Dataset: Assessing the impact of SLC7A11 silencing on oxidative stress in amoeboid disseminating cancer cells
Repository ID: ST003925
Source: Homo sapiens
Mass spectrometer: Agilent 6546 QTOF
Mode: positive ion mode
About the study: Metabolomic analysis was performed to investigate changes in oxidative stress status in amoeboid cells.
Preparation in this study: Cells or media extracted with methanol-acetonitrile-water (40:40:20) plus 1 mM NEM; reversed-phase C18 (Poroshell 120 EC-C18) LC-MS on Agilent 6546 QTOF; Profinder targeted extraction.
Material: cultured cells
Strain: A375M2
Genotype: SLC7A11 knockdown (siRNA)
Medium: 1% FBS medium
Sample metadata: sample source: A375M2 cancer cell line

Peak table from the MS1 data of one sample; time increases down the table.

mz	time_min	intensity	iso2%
136.930	11.43	8.1e3	-
326.866	11.43	6.8e3	-
654.764	11.43	5.5e3	-
224.904	11.43	5.3e3	-
802.738	11.43	4.6e3	-
566.841	11.45	1.9e4	-
456.823	11.45	1.2e4	-
264.896	11.45	8.0e3	-
109.942	11.45	8.0e3	-
282.890	11.45	7.7e3	-
118.946	11.45	6.2e3	-
414.839	11.45	5.7e3	-
252.863	11.45	5.6e3	-
100.963	11.45	5.5e3	-
478.805	11.45	4.7e3	-
664.713	11.45	4.6e3	-
229.139	11.46	5.9e3	-
396.883	11.46	5.6e3	-
116.087	11.46	5.2e3	-
200.899	11.46	5.1e3	-
375.038	11.46	4.7e3	-
239.965	11.48	9.1e3	-
596.009	11.50	9.1e3	-
136.041	11.50	8.6e3	-
318.109	11.50	8.6e3	-
580.043	11.50	7.6e3	-
771.969	11.50	7.2e3	-
536.080	11.50	7.0e3	-
558.054	11.50	6.5e3	-
236.909	11.50	5.4e3	-
127.085	11.50	4.7e3	-
742.803	11.50	4.5e3	-
169.096	11.51	2.4e4	-
749.990	11.51	1.0e4	-
444.071	11.51	6.1e3	-
381.186	11.51	4.9e3	-
719.227	11.51	4.7e3	-
295.068	11.53	5.9e3	-
445.360	11.55	1.5e4	-
249.155	11.55	7.1e3	-
323.144	11.55	4.8e3	-
240.147	11.56	1.8e4	-
505.040	11.56	6.8e3	-
313.114	11.58	2.4e4	-
130.064	11.58	1.9e4	-
132.079	11.58	1.6e4	-
158.082	11.58	1.4e4	-
103.053	11.58	1.3e4	-
146.059	11.58	1.1e4	-
120.079	11.58	9.4e3	-
104.048	11.58	7.7e3	-
213.071	11.58	7.7e3	-
144.079	11.58	7.2e3	-
337.122	11.61	6.2e3	-
180.063	11.66	8.6e3	-
275.104	11.68	2.2e4	-
986.573	11.68	6.6e3	-
1092.523	11.70	6.1e3	-
1168.395	11.70	5.7e3	-
1073.278	11.71	7.2e3	-
1071.609	11.71	6.9e3	-
1073.117	11.71	6.5e3	-
986.479	11.71	6.4e3	-
912.217	11.71	6.2e3	-
984.499	11.71	5.6e3	-
1076.770	11.71	5.0e3	-
1071.455	11.73	8.7e3	-
1071.523	11.73	8.6e3	-
990.718	11.73	7.2e3	-
1170.940	11.73	6.4e3	-
1074.869	11.73	6.3e3	-
989.104	11.73	6.3e3	-
1071.792	11.73	6.2e3	-
994.339	11.73	6.1e3	-
992.571	11.73	6.1e3	-
1168.500	11.73	5.8e3	-
1075.685	11.73	5.5e3	-
1073.197	11.75	8.2e3	-
1075.024	11.75	7.7e3	-
1073.543	11.75	7.1e3	-
1073.104	11.75	6.7e3	-
1170.577	11.75	6.7e3	-
1073.024	11.75	6.6e3	-
990.793	11.75	6.3e3	-
988.877	11.75	6.1e3	-
200.141	11.76	1.5e4	-
345.185	11.76	9.6e3	-
1071.537	11.76	7.9e3	-
1076.784	11.76	7.2e3	-
1168.664	11.76	6.8e3	-
610.803	11.76	6.2e3	-
1169.037	11.76	6.1e3	-
921.994	11.78	6.4e3	-
339.203	11.80	1.2e4	-
1168.755	11.80	7.7e3	-
1168.586	11.80	5.2e3	-
239.087	11.85	1.1e4	-
134.070	11.86	1.5e4	-
117.930	11.86	7.6e3	-
186.056	11.90	1.9e4	-
1050.429	11.91	2.3e4	-
1120.191	11.91	1.8e4	-
1053.179	11.91	1.5e4	-
1204.910	11.91	1.2e4	-
1294.295	11.91	1.1e4	-
989.815	11.91	1.1e4	-
1203.547	11.91	1.1e4	-
1202.275	11.91	9.8e3	-
1205.054	11.91	9.7e3	-
990.114	11.91	9.4e3	-
1050.108	11.91	8.6e3	-
1123.657	11.91	8.5e3	-
988.460	11.91	8.5e3	-
1131.983	11.91	7.9e3	-
1200.766	11.91	7.7e3	-
1292.279	11.91	7.6e3	-
1200.344	11.93	2.4e4	-
1120.325	11.93	2.4e4	-
1120.259	11.93	2.3e4	-
1121.789	11.93	2.3e4	-
1200.131	11.93	2.2e4	-
1201.919	11.93	2.1e4	-
1200.273	11.93	2.1e4	-
1200.415	11.93	2.1e4	-
1201.768	11.93	2.0e4	-
1201.844	11.93	2.0e4	-
1050.364	11.93	1.9e4	-
1121.923	11.93	1.9e4	-
1121.720	11.93	1.9e4	-
1050.492	11.93	1.9e4	-
1053.114	11.93	1.9e4	-
1050.304	11.93	1.9e4	-
1121.657	11.93	1.9e4	-
1200.489	11.93	1.9e4	-
1200.202	11.93	1.8e4	-
1201.987	11.93	1.8e4	-
1051.800	11.93	1.8e4	-
1292.522	11.93	1.8e4	-
1051.737	11.93	1.8e4	-
988.638	11.93	1.7e4	-
1051.677	11.93	1.7e4	-
1050.240	11.93	1.7e4	-
1122.122	11.93	1.7e4	-
1201.705	11.93	1.7e4	-
1123.382	11.93	1.7e4	-
1120.590	11.93	1.7e4	-
1051.614	11.93	1.6e4	-
1051.866	11.93	1.6e4	-
1292.677	11.93	1.6e4	-
1122.052	11.93	1.6e4	-
1292.447	11.93	1.5e4	-
1051.984	11.93	1.5e4	-
1200.059	11.93	1.5e4	-
1051.929	11.93	1.5e4	-
1123.321	11.93	1.5e4	-
1294.369	11.93	1.4e4	-
1203.562	11.93	1.4e4	-
1203.200	11.93	1.4e4	-
1201.628	11.93	1.4e4	-
1203.414	11.93	1.4e4	-
1053.050	11.93	1.3e4	-
989.874	11.93	1.3e4	-
1051.547	11.93	1.3e4	-
1292.370	11.93	1.3e4	-
1203.268	11.93	1.3e4	-
1203.134	11.93	1.2e4	-
988.581	11.93	1.2e4	-
991.228	11.93	1.2e4	-
1123.454	11.93	1.2e4	-
1054.485	11.93	1.1e4	-
1295.828	11.93	1.1e4	-
1053.365	11.93	1.1e4	-
1201.554	11.93	1.1e4	-
1124.517	11.93	1.1e4	-
1051.998	11.93	1.1e4	-
989.933	11.93	1.1e4	-
1122.847	11.93	1.0e4	-
933.774	11.93	1.0e4	-
1400.153	11.93	1.0e4	-
1054.617	11.93	1.0e4	-
1124.852	11.93	9.9e3	-
988.812	11.93	9.6e3	-
1295.681	11.93	9.6e3	-
1121.521	11.93	9.5e3	-
1055.798	11.93	9.4e3	-
1294.140	11.93	9.3e3	-
1053.297	11.93	9.1e3	-
1054.297	11.93	9.1e3	-
1295.905	11.93	8.7e3	-
1293.983	11.93	8.7e3	-
1054.676	11.93	8.6e3	-
1203.695	11.93	8.6e3	-
991.277	11.93	8.6e3	-
1215.832	11.93	8.5e3	-
1052.117	11.93	8.2e3	-
1126.251	11.93	8.1e3	-
1136.255	11.93	7.9e3	-
991.056	11.93	7.9e3	-
1135.046	11.93	7.2e3	-
1214.482	11.93	7.2e3	-
